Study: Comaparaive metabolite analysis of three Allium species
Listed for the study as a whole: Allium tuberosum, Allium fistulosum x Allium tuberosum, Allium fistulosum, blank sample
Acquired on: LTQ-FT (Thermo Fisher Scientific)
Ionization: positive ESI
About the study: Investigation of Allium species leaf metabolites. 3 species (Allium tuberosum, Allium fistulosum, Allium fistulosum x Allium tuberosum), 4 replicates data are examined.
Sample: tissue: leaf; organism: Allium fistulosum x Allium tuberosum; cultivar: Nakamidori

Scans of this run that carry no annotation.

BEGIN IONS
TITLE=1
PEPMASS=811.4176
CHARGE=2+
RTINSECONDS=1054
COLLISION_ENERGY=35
1221.543 11
1165.598 15
1164.597 26
1065.453 12
801.697 11
793.237 16
788.157 29
737.023 100
736.314 98
727.741 10
722.654 23
681.063 11
680.097 85
666.101 23
END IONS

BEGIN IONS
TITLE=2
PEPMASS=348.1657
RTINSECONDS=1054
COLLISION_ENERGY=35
330.952 74
330.202 16
313.174 12
295.043 75
277.024 57
273.101 7
264.997 14
235.076 9
219.085 34
193.015 9
179.118 19
170.153 10
168.933 68
151.072 100
END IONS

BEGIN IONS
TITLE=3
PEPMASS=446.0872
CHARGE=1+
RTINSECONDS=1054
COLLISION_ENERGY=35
382.167 33
381.080 24
380.055 17
350.130 64
349.141 44
348.123 100
316.943 23
316.048 15
314.932 5
253.170 5
250.904 3
221.138 10
220.146 6
219.062 22
END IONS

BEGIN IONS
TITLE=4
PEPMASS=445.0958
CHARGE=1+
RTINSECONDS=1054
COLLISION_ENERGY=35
381.119 31
380.118 70
349.132 63
348.137 100
315.993 13
314.918 38
251.053 9
220.071 10
219.074 31
END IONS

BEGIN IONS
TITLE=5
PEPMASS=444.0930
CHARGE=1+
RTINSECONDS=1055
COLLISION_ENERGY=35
380.090 23
348.145 100
315.005 13
251.173 3
219.114 13
END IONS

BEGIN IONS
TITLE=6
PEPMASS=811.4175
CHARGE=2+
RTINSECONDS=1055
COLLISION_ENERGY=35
1221.594 6
1165.548 9
1164.505 17
1065.495 8
794.133 5
793.163 8
788.548 12
787.797 9
737.511 21
736.618 100
722.664 14
681.040 8
680.085 48
666.101 15
END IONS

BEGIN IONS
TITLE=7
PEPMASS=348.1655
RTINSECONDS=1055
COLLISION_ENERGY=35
330.882 100
313.107 14
295.044 74
277.114 63
273.100 10
265.119 11
235.118 10
219.068 59
202.074 12
179.028 24
170.162 10
168.905 67
162.037 10
151.116 94
END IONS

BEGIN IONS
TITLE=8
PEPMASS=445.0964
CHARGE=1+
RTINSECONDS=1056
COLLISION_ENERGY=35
399.248 4
381.091 30
380.098 57
349.220 58
348.122 100
315.970 9
314.882 35
251.113 9
220.165 10
219.059 32
END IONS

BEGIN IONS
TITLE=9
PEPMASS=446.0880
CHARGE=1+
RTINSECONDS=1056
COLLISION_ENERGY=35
399.162 5
382.109 49
381.065 35
380.096 23
350.075 74
349.081 58
348.083 100
316.846 30
315.934 17
314.904 7
253.148 6
221.132 11
220.094 9
219.099 32
END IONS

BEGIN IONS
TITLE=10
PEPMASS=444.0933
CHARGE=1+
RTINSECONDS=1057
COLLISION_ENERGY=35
380.110 20
348.119 100
314.942 10
219.177 11
END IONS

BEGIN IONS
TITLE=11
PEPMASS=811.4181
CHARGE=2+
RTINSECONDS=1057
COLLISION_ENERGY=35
1221.553 6
1165.560 11
1164.562 18
1065.412 7
994.426 5
801.791 7
793.343 7
788.160 18
737.513 15
736.549 100
722.624 14
680.536 28
679.783 25
666.083 11
END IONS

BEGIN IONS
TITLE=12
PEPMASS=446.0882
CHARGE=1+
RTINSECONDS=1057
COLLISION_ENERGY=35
399.060 3
382.097 36
381.098 20
380.074 16
350.099 84
349.161 46
348.120 100
317.000 22
316.001 11
315.048 7
253.110 5
221.141 7
220.090 7
219.069 25
END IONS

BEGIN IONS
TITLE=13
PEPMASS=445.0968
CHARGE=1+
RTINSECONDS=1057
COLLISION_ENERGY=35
399.063 8
381.134 37
380.048 15
349.203 100
348.107 33
315.914 18
314.860 15
252.115 4
251.050 3
220.152 15
219.100 19
END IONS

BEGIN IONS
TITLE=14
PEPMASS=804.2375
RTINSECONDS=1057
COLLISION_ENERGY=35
794.677 12
781.354 12
744.284 12
737.983 20
736.433 19
730.208 100
729.309 84
720.573 18
716.634 13
715.727 9
673.131 28
659.214 14
642.376 11
623.897 12
END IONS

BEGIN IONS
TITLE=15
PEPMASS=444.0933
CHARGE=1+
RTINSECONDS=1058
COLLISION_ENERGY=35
380.094 14
348.129 100
314.919 9
219.147 10
END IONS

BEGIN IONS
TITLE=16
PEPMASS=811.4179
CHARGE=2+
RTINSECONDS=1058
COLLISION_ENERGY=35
1221.615 6
1165.571 10
1164.533 19
1065.466 7
801.672 6
793.123 6
789.026 4
788.121 18
737.507 19
736.571 100
722.621 14
680.522 30
679.806 27
666.167 13
END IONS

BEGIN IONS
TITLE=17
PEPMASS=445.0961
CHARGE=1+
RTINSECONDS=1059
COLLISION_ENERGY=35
399.130 4
381.096 22
380.130 12
349.169 100
348.130 38
315.966 11
314.876 14
220.008 8
218.952 11
END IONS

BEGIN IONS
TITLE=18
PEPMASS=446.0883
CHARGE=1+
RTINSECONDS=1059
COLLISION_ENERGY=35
399.159 4
382.059 20
381.135 11
380.072 11
350.082 64
349.259 32
348.108 100
317.047 16
315.980 6
314.938 5
221.129 5
220.124 3
219.093 17
END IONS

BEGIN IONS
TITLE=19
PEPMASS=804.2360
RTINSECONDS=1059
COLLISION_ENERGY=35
794.529 25
786.451 37
781.795 29
746.040 24
737.709 67
731.061 29
729.734 100
716.090 29
710.498 24
673.865 50
673.196 77
659.108 54
587.878 24
479.485 40
END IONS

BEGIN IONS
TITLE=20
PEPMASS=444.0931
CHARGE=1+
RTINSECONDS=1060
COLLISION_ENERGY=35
380.145 8
348.142 100
314.930 4
219.147 7
END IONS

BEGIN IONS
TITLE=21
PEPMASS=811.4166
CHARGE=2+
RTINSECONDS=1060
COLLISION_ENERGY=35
1221.590 6
1165.473 10
1164.526 15
1065.464 8
994.430 6
793.222 7
788.492 11
787.827 8
737.490 16
736.610 100
722.679 12
681.038 9
680.102 43
665.861 7
END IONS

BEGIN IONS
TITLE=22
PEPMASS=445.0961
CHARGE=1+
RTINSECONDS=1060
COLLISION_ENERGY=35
428.944 7
426.985 5
399.181 9
381.175 29
380.214 18
349.079 100
348.061 46
316.050 12
314.994 18
282.258 3
252.036 5
251.140 4
220.120 9
219.156 21
END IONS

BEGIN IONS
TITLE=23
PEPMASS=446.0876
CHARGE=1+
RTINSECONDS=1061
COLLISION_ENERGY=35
382.064 18
381.071 7
380.158 6
350.188 78
349.192 39
348.086 100
317.017 12
315.881 6
221.091 6
220.076 5
219.078 12
END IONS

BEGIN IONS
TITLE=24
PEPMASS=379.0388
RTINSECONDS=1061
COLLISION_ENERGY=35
310.963 100
310.002 31
200.211 5
199.078 9
END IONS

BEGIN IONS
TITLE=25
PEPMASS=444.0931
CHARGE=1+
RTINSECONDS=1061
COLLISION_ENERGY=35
379.991 5
348.065 100
314.970 3
219.178 5
END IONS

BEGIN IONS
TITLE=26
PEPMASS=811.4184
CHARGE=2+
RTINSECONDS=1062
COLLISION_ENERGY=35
1165.559 9
1164.513 15
1065.524 7
801.746 7
793.216 6
788.519 8
787.866 10
737.556 14
736.621 100
727.903 5
722.695 13
680.945 8
680.094 45
666.079 12
END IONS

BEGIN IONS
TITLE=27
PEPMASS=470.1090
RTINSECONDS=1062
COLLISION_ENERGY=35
452.105 3
395.004 5
380.106 100
340.994 50
340.389 3
339.043 4
305.940 10
251.055 61
211.024 4
177.134 7
END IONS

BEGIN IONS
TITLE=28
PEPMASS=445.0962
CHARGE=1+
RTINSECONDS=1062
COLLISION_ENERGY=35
399.232 4
381.089 11
380.088 13
349.195 100
348.130 67
315.926 5
314.886 10
251.024 4
220.072 5
219.020 8
END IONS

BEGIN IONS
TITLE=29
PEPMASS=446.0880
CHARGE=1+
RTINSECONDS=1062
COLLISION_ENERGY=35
436.848 10
430.028 14
429.013 8
428.054 7
399.081 8
381.946 9
381.006 17
350.230 82
349.134 100
348.046 99
317.021 14
315.956 9
221.136 7
219.117 12
END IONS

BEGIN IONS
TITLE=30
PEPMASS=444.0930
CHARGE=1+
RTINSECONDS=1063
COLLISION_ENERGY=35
348.084 100
219.164 5
END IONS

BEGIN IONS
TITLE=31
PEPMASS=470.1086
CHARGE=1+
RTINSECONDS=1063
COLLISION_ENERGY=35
394.974 6
380.042 100
340.861 51
339.093 4
306.026 9
251.063 55
210.951 4
176.993 8
END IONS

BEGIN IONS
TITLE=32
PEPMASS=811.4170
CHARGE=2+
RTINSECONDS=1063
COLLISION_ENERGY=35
1221.595 6
1165.485 7
1164.480 14
1065.513 6
801.725 5
793.571 5
788.826 7
787.942 11
737.559 15
736.607 100
722.594 12
680.506 27
679.808 23
666.123 12
END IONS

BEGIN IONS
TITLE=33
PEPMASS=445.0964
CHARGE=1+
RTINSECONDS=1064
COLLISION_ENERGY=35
429.130 4
426.783 3
399.206 3
381.062 8
380.289 3
349.103 100
348.065 36
316.036 4
315.097 3
220.163 6
219.277 4
END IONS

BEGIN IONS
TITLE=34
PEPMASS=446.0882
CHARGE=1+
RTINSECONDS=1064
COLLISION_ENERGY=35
429.750 3
382.134 5
381.211 5
380.036 5
350.122 66
349.189 27
348.015 100
330.270 5
316.941 12
316.246 4
312.085 4
221.114 5
219.251 10
END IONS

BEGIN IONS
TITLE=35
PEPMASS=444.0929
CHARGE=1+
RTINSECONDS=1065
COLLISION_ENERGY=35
348.116 100
219.183 5
END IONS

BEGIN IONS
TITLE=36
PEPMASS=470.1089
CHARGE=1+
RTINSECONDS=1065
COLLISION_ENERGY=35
395.150 4
380.057 100
340.910 55
339.061 4
306.149 8
251.055 58
211.008 4
177.102 8
END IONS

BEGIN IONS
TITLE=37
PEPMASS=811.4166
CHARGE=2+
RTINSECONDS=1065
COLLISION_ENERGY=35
1221.556 11
1165.499 18
1164.511 25
1065.481 15
801.595 10
793.586 15
788.094 34
737.041 92
736.344 100
722.577 25
680.487 52
679.751 48
666.504 12
665.885 14
END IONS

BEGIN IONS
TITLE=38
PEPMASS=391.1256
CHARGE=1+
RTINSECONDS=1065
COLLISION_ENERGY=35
373.034 100
286.066 3
149.040 7
END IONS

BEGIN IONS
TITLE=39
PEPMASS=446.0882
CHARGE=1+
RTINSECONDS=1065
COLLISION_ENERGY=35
436.348 24
430.038 100
429.313 77
428.319 39
427.178 43
418.183 16
382.156 25
381.047 61
380.014 16
350.155 23
349.131 99
330.084 33
283.108 16
219.058 21
END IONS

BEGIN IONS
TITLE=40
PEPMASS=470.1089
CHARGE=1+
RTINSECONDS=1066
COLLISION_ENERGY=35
394.976 5
380.060 100
340.870 48
339.115 4
306.043 12
251.110 55
211.112 5
177.097 6
END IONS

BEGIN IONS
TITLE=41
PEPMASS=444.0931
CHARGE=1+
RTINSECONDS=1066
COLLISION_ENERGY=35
380.103 3
348.106 100
219.148 5
END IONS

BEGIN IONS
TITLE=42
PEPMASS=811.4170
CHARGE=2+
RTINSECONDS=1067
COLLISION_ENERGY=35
1221.606 6
1165.575 11
1164.592 16
1065.471 6
793.189 6
788.165 20
737.476 20
736.578 100
722.999 6
722.329 8
681.027 9
680.082 45
666.597 6
665.804 7
END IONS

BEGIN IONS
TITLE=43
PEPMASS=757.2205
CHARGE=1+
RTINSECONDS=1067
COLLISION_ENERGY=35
610.926 54
594.995 34
449.125 100
433.062 10
287.183 51
END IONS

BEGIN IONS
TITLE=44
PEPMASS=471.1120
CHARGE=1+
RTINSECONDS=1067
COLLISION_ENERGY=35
453.126 4
396.036 5
381.059 100
380.071 32
341.933 40
340.975 20
340.159 5
307.096 8
306.094 7
252.069 42
251.101 36
211.037 4
178.127 3
177.011 6
END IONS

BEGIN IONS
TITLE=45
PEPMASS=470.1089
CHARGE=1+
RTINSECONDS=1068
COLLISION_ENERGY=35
395.041 5
380.070 100
340.924 53
306.172 9
251.032 61
210.982 5
177.062 7
END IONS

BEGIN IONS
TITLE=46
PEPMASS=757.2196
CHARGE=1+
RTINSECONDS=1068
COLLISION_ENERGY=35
611.008 44
594.968 34
449.050 100
433.090 11
287.150 50
END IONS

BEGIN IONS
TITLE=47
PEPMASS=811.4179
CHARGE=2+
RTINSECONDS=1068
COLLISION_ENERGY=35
1221.548 6
1165.536 9
1164.558 16
1065.490 5
801.775 6
793.689 11
789.211 5
788.125 17
737.477 21
736.588 100
722.645 12
680.493 29
679.795 27
666.067 12
END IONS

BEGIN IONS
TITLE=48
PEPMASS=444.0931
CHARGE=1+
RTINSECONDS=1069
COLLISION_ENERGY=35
380.091 9
348.104 100
314.902 4
219.023 6
END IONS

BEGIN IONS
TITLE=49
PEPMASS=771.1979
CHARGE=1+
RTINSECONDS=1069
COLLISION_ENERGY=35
753.303 7
690.068 4
625.116 25
624.315 4
609.228 10
608.618 6
463.131 100
431.243 9
305.120 5
287.026 11
END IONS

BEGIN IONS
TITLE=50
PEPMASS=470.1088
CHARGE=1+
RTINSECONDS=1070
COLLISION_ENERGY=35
395.004 5
380.107 100
340.923 56
339.020 4
306.170 7
251.057 61
211.030 4
177.094 7
END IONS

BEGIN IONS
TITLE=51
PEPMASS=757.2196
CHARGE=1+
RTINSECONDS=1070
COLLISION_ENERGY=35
610.952 55
595.013 34
449.036 100
433.198 6
287.113 55
END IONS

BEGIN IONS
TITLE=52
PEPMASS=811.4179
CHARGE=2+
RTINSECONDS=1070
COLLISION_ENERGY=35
1222.619 5
1221.613 7
1165.508 10
1164.514 14
1065.479 7
793.142 7
789.044 5
788.048 16
737.555 13
736.582 100
722.677 13
680.551 24
679.875 30
666.026 12
END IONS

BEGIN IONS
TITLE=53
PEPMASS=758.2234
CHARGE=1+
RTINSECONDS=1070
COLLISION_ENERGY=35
740.067 5
723.190 4
611.898 61
610.963 23
596.026 39
595.312 20
594.141 5
450.060 100
449.078 69
429.127 5
328.955 5
288.194 38
287.108 59
281.091 11
END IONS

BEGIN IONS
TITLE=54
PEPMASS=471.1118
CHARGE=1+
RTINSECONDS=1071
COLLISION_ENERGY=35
413.093 4
396.158 7
381.075 100
380.057 45
341.989 43
340.951 29
340.289 5
307.084 9
306.073 8
252.086 38
251.041 43
210.982 3
176.985 7
END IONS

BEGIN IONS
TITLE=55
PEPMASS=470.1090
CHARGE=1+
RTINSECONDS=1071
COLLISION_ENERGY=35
452.047 3
394.993 6
380.083 100
340.913 55
339.138 3
306.073 11
251.167 61
211.105 6
177.052 7
END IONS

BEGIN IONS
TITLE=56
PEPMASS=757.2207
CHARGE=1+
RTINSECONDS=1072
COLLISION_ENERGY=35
611.000 52
594.931 37
449.123 100
433.168 9
287.103 58
END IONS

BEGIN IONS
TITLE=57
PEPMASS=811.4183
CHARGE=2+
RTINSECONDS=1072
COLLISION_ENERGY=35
1221.576 6
1165.576 10
1164.540 16
1065.515 6
801.740 7
794.028 5
793.118 8
788.070 18
737.489 21
736.545 100
722.627 14
680.576 24
679.831 31
666.054 13
END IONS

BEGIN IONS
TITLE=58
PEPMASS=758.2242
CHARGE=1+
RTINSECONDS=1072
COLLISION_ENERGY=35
740.158 8
612.026 72
610.989 26
596.098 46
595.459 24
518.478 4
450.123 100
449.097 63
434.005 11
415.138 6
341.020 7
288.175 37
287.127 73
281.007 10
END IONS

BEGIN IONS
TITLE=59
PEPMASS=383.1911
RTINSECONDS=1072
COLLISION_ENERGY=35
365.068 9
364.259 6
336.875 4
315.058 31
313.933 10
308.985 100
272.974 17
272.304 4
255.026 5
237.196 5
220.905 4
164.835 12
147.027 7
129.000 12
END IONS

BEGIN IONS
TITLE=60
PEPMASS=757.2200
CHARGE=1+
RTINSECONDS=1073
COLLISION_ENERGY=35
610.934 55
595.025 37
449.061 100
433.118 9
287.134 74
END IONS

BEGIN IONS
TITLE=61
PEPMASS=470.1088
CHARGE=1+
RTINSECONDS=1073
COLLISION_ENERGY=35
451.988 4
395.054 6
380.034 100
341.006 58
306.066 9
283.073 4
251.125 65
211.071 4
177.063 8
END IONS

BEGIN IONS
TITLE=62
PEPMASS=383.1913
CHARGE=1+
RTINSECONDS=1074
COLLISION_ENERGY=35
365.002 17
364.231 9
346.330 10
337.169 11
315.083 89
313.966 27
308.911 100
293.145 5
272.834 18
254.840 5
237.072 5
164.959 10
147.067 8
129.022 7
END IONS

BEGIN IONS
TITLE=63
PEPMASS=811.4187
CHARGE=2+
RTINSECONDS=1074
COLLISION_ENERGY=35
1222.536 5
1165.630 11
1164.580 14
1065.525 8
801.605 5
789.013 6
788.093 16
737.483 19
736.592 100
722.610 10
680.986 11
680.105 41
666.524 7
665.864 5
END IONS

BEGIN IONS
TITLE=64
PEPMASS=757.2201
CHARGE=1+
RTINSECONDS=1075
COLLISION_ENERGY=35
610.881 53
594.993 57
448.988 100
433.103 8
415.162 3
287.039 63
END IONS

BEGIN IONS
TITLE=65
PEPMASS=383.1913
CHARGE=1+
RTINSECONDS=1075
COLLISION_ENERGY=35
365.053 27
364.200 14
337.108 10
314.961 100
314.006 37
309.018 97
293.076 11
272.775 24
254.306 9
221.249 5
213.123 5
164.876 10
146.939 6
129.037 9
END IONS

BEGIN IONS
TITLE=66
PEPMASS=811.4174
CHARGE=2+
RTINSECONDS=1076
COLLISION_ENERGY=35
1221.526 6
1165.557 10
1164.565 14
1065.458 6
801.732 5
793.774 8
788.151 15
737.552 14
736.576 100
728.036 5
722.583 13
680.684 27
679.796 23
665.830 6
END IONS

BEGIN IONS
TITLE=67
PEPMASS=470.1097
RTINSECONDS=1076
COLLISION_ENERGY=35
452.096 5
395.033 7
380.108 100
373.217 4
340.979 54
339.153 4
306.163 9
251.087 59
211.003 5
177.016 7
END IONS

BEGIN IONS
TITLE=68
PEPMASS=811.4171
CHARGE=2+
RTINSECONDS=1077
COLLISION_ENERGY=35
1221.545 7
1165.551 10
1164.500 15
1065.462 7
801.687 5
793.244 6
788.074 17
737.478 20
736.591 100
722.703 12
680.981 11
680.109 48
666.575 8
665.742 8
END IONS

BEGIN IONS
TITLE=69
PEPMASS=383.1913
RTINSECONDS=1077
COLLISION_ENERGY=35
367.855 9
367.070 6
366.296 6
364.873 28
336.983 14
314.988 100
313.956 32
308.948 86
308.286 9
293.021 9
272.933 14
254.284 8
164.842 10
128.973 8
END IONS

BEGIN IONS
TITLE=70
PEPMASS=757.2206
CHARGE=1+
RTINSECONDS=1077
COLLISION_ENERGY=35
738.376 4
716.502 3
610.920 46
595.065 48
553.278 9
449.097 100
433.181 7
287.191 60
END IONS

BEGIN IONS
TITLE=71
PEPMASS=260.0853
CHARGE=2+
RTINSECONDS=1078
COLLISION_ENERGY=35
296.193 9
283.569 10
251.706 15
250.892 100
242.235 55
233.000 10
232.018 13
219.051 14
215.984 17
215.076 11
213.984 22
203.115 9
199.689 9
194.342 11
END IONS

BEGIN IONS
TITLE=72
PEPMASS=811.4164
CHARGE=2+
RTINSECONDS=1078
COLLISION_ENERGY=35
1165.512 11
1164.484 18
1065.491 9
801.948 7
793.102 7
788.160 18
737.501 20
736.575 100
723.115 8
722.328 8
680.497 33
679.852 30
666.527 9
665.806 8
END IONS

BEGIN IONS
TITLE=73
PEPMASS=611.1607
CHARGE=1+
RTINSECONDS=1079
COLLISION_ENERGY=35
579.367 4
578.322 15
450.330 8
449.092 100
448.278 26
437.182 6
399.259 5
398.276 42
397.240 18
369.257 4
368.237 4
366.212 5
287.161 22
195.068 8
END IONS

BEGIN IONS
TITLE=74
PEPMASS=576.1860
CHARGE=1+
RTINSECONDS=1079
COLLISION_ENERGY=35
558.036 100
483.024 7
446.928 13
429.110 93
397.120 5
326.054 5
308.132 3
269.050 30
181.171 13
END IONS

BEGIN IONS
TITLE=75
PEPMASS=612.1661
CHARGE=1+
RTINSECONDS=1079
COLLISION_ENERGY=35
579.159 15
451.205 4
450.153 46
449.051 100
438.219 5
400.187 4
399.241 30
398.242 22
397.278 10
367.305 3
288.072 4
287.062 24
196.174 3
195.185 3
END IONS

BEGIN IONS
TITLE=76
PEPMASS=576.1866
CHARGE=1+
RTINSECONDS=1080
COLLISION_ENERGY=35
558.054 100
483.078 7
446.880 10
429.031 98
397.106 5
379.126 4
325.911 4
269.111 26
181.160 10
END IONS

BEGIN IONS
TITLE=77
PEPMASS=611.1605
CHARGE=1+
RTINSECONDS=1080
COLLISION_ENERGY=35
578.265 13
450.303 5
449.167 100
448.426 28
437.213 6
436.228 3
399.166 7
398.245 41
397.242 20
369.207 4
366.252 4
365.388 3
287.063 22
195.072 6
END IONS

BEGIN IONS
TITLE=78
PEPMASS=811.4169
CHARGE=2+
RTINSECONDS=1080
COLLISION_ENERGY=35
1165.562 16
1164.590 23
1065.468 14
801.774 11
793.209 12
788.093 27
737.206 90
736.331 100
727.942 9
723.344 9
722.502 16
680.452 44
679.823 38
666.064 21
END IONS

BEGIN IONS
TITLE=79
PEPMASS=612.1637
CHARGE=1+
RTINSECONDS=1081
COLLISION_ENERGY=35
579.218 8
450.225 41
448.998 100
399.252 16
398.344 12
397.211 8
288.054 5
287.083 28
195.097 4
END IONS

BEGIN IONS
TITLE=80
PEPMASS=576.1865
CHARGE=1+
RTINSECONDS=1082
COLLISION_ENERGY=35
558.037 100
483.105 6
447.037 9
429.088 96
397.113 5
379.133 4
325.961 5
269.093 28
181.200 11
END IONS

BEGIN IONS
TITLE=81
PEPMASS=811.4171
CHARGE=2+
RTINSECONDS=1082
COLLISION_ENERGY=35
1222.570 5
1221.561 7
1165.536 11
1164.517 18
1065.534 7
793.203 8
788.572 14
787.814 10
737.469 18
736.593 100
722.629 12
680.975 10
680.091 54
666.075 12
END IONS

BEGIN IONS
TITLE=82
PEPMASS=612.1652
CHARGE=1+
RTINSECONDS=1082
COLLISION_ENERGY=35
579.313 9
578.632 3
450.140 63
449.075 100
448.441 12
438.210 4
400.280 3
399.240 26
398.248 19
397.242 8
288.144 9
287.099 27
195.195 3
END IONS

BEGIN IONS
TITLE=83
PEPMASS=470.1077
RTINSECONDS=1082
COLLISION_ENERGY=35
452.139 3
395.051 5
380.072 100
340.925 68
339.176 3
306.076 11
251.037 67
211.081 4
177.101 7
END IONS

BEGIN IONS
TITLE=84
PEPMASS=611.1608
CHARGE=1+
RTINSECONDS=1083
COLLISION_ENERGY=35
578.337 16
450.193 7
449.121 100
448.337 26
437.218 5
436.333 4
399.199 6
398.231 39
397.199 17
369.160 5
366.261 4
287.092 26
195.195 6
END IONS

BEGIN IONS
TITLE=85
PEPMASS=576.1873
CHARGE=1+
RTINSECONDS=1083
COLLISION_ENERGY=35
558.061 100
483.179 7
446.963 8
429.056 94
397.101 6
379.228 4
325.898 4
269.013 24
181.176 9
END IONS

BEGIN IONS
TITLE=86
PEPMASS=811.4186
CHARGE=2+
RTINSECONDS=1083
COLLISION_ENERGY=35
1222.603 5
1221.592 7
1165.561 11
1164.533 15
1065.454 7
802.029 5
793.225 9
788.155 17
737.487 18
736.563 100
722.605 10
680.612 27
679.877 32
666.035 10
END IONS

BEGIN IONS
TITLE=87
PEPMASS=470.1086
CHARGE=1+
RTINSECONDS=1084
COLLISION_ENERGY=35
394.996 4
380.043 100
340.884 75
339.032 3
305.908 13
283.077 4
251.094 74
211.078 5
177.162 9
END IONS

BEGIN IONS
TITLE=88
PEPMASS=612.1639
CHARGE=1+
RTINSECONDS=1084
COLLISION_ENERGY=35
579.333 14
451.254 3
450.118 76
449.082 100
448.410 10
438.168 3
437.254 3
399.284 28
398.209 23
397.252 12
367.276 3
288.098 9
287.097 35
195.166 4
END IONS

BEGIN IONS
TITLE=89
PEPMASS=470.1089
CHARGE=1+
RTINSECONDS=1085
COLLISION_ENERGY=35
452.138 4
411.918 3
395.018 5
380.095 100
340.998 77
339.072 4
306.092 11
283.075 4
251.099 74
211.096 5
176.998 7
END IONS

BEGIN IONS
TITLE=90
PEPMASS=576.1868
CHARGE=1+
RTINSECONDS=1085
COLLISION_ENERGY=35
558.052 100
483.054 6
447.033 9
429.066 98
397.069 5
379.127 3
325.950 3
269.039 26
181.191 11
END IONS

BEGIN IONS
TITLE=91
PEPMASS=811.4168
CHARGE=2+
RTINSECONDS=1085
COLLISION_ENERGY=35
1222.625 7
1221.524 10
1165.554 16
1164.550 24
1065.573 12
793.323 8
788.615 22
787.847 13
737.095 81
736.386 100
722.646 21
680.517 42
679.817 44
666.017 17
END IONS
